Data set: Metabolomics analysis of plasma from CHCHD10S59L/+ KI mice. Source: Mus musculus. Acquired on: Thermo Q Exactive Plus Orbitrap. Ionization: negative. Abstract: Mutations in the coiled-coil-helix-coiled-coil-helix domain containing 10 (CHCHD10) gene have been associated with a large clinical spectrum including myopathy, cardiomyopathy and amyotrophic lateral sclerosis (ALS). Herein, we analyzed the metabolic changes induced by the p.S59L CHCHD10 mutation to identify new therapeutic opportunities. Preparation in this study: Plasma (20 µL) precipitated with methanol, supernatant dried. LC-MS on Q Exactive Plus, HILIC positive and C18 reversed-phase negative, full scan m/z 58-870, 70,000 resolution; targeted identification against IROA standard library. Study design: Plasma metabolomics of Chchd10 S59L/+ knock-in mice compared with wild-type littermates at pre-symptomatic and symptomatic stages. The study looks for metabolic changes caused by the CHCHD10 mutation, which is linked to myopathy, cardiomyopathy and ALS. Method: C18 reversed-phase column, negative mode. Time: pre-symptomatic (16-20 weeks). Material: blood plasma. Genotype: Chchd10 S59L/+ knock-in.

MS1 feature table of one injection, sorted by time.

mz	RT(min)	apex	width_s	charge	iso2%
482.790	0.02	9.6e5	3	-	-
334.864	0.02	8.9e5	5	-	-
408.789	0.02	8.4e5	2	-	-
335.862	0.02	6.9e5	4	-	-
554.720	0.02	6.4e5	1	-	-
337.862	0.02	5.9e5	5	-	-
306.869	0.02	4.3e5	5	-	-
424.784	0.02	4.2e5	2	-	-
484.790	0.02	2.6e5	5	-	-
421.798	0.02	2.2e5	5	-	-
280.869	0.02	2.2e5	5	-	-
396.789	0.02	1.7e5	2	-	-
298.836	0.02	6.0e5	5	-	-
498.785	0.02	5.1e5	4	-	-
349.868	0.02	4.7e5	7	-	-
386.842	0.02	2.7e5	6	-	-
164.835	0.12	1.7e5	13	-	-
136.871	0.12	1.8e5	17	-	-
162.838	0.13	5.2e5	14	-	-
160.841	0.13	5.7e5	13	-	-
168.836	0.25	2.9e5	15	-	-
170.833	0.27	4.3e5	14	-	-
172.829	0.27	2.2e5	14	-	-
290.854	0.30	3.0e5	9	-	-
100.925	0.32	1.8e5	3	-	-
117.918	0.32	2.4e5	2	-	-
163.897	0.33	1.6e5	9	-	-
116.940	0.34	2.6e5	3	-	-
173.926	0.34	5.9e5	10	-	-
160.892	0.36	3.3e5	27	-	-
100.925	0.37	2.2e5	3	-	-
194.924	0.37	2.2e5	30	-	-
100.925	0.38	2.1e5	1	-	-
142.928	0.39	1.7e5	21	-	-
159.893	0.40	3.2e5	25	-	-
161.893	0.40	2.1e5	26	-	-
164.895	0.40	2.0e5	27	-	-
348.860	0.41	2.9e5	23	-	-
162.893	0.41	4.9e5	26	-	-
257.857	0.41	2.8e5	22	-	-
117.924	0.41	1.6e5	5	-	-
199.851	0.43	1.8e5	19	-	-
158.892	0.44	2.0e5	25	-	-
306.860	0.45	1.9e5	22	-	-
100.925	0.47	2.6e5	5	-	-
187.850	0.47	1.9e5	18	-	-
285.909	0.47	3.0e5	22	-	-
216.853	0.48	4.5e5	20	-	-
111.019	0.48	2.3e5	38	-	-
135.894	0.48	1.7e5	22	-	-
100.925	0.48	2.4e5	2	-	-
205.839	0.48	2.0e5	25	-	-
356.831	0.49	2.9e5	18	-	-
224.861	0.50	1.9e5	21	-	-
136.891	0.51	3.9e5	21	-	-
146.923	0.52	2.8e5	27	-	-
161.925	0.52	2.1e5	16	-	-
100.932	0.52	2.1e5	1	-	-
237.930	0.52	2.1e5	20	-	-
395.781	0.52	2.0e5	11	-	-
173.871	0.52	1.9e5	16	-	-
145.923	0.54	3.3e5	16	-	-
381.788	0.54	2.5e5	17	-	-
251.822	0.55	2.6e5	18	-	-
190.888	0.55	1.6e5	24	-	-
199.899	0.55	1.5e5	25	-	-
118.932	0.56	4.4e5	20	-	-
218.854	0.56	2.8e5	19	-	-
342.825	0.57	2.9e5	17	-	-
100.925	0.57	2.6e5	10	-	-
378.779	0.57	9.7e5	16	-	-
500.785	0.57	3.1e5	16	-	-
311.834	0.57	2.5e5	17	-	-
329.839	0.57	2.0e5	16	1	-
239.903	0.58	8.0e5	22	-	-
262.851	0.58	4.9e5	18	-	-
233.947	0.58	2.6e5	21	-	-
203.845	0.58	1.8e5	18	-	-
467.712	0.58	1.7e5	12	-	-
217.861	0.58	3.7e5	18	-	-
441.787	0.58	1.8e5	13	-	-
179.936	0.59	6.1e5	21	-	-
311.852	0.59	4.2e5	19	-	-
156.894	0.59	3.5e5	26	-	-
333.782	0.59	1.6e5	14	-	-
68.994	0.59	7.7e5	16	-	-
278.854	0.59	6.9e5	17	1	-
163.941	0.59	6.6e5	22	-	-
324.859	0.59	5.9e5	18	-	-
350.859	0.59	4.7e5	17	-	-
259.856	0.59	4.4e5	17	-	-
145.923	0.59	3.2e5	6	1	-
287.776	0.59	3.1e5	15	-	-
241.883	0.59	2.0e5	18	-	-
200.859	0.59	2.0e5	16	-	-
305.969	0.59	1.9e5	21	-	-
189.850	0.60	4.5e5	20	-	-
353.856	0.60	3.1e5	17	-	-
205.861	0.60	2.3e5	20	-	-
376.784	0.60	2.1e5	15	-	-
